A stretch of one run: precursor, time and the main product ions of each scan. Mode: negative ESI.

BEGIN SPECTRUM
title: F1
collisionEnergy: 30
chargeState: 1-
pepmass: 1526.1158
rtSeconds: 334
78.088  14
87.121  12
218.876  12
270.777  13
279.015  12
283.263  64
303.232  100
304.252  71
391.611  13
712.700  20
766.538  67
1404.957  15
END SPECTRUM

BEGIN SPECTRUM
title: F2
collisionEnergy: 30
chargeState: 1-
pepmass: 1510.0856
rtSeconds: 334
94.468  8
94.914  9
97.615  8
114.103  8
182.507  8
217.378  7
281.249  100
283.264  15
303.230  26
304.229  21
304.267  19
305.248  13
336.558  9
713.356  16
766.536  32
846.808  8
END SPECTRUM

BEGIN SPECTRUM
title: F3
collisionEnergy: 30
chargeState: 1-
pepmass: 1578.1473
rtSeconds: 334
77.651  12
81.124  13
202.163  12
230.221  16
238.357  15
283.264  56
303.231  100
304.228  32
711.223  17
743.515  18
766.545  24
787.652  17
1462.148  16
END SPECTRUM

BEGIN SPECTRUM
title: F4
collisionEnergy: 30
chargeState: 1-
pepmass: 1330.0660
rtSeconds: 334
201.220  6
283.264  54
303.022  6
303.233  100
304.264  10
328.393  6
648.862  6
711.184  9
766.536  33
779.072  7
1302.209  7
END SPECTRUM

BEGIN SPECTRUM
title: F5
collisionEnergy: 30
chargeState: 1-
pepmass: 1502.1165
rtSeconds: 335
82.299  10
120.761  9
155.030  9
255.231  19
281.248  100
284.844  9
304.227  15
304.263  35
716.524  16
END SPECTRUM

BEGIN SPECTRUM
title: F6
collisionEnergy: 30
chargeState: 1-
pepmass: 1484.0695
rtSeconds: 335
78.958  6
144.847  5
157.139  5
196.037  6
255.233  41
259.244  6
281.249  88
283.264  60
303.233  100
304.239  26
326.220  5
358.285  5
713.066  8
716.528  37
766.541  63
821.227  5
852.417  6
1303.007  6
END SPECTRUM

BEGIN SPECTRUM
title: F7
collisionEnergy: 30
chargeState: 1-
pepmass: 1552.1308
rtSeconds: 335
113.684  4
140.011  5
283.264  55
303.233  100
304.253  22
334.961  4
480.314  6
713.220  6
766.540  68
END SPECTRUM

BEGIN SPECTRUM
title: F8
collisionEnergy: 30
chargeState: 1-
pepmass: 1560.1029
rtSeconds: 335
82.259  14
82.265  15
212.150  15
242.829  15
281.727  15
283.262  53
303.233  61
304.237  100
712.796  17
859.912  17
END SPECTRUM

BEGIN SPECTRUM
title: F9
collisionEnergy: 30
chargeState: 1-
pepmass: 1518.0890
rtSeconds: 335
174.375  21
200.805  21
283.262  23
303.233  100
304.258  89
305.248  85
390.905  20
426.496  21
750.540  26
766.549  23
END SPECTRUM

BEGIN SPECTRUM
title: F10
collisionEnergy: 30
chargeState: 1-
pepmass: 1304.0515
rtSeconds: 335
210.846  47
234.907  40
303.235  57
304.261  100
711.164  42
766.536  45
1113.785  52
END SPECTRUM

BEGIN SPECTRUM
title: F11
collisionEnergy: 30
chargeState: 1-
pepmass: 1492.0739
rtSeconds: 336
185.055  24
303.232  90
304.256  96
305.249  100
325.333  30
833.240  24
END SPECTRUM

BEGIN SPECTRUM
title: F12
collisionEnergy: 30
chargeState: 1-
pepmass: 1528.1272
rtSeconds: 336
70.998  10
76.553  8
83.061  9
84.370  8
100.814  9
145.841  9
281.249  100
303.232  12
304.236  48
402.689  8
712.666  16
742.540  10
1082.321  9
END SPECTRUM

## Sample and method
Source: Homo sapiens
Acquired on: Thermo Q Exactive HF hybrid Orbitrap
Preparation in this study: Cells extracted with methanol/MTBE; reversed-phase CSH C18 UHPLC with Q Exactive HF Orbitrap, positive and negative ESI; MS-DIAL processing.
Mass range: highmz
Treatment: fatty acid supplementation
Method: reversed phase C18, negative mode
Time: 12 days
Material: iPSC-derived cardiomyocytes
Genotype: HADHA mutant
Title: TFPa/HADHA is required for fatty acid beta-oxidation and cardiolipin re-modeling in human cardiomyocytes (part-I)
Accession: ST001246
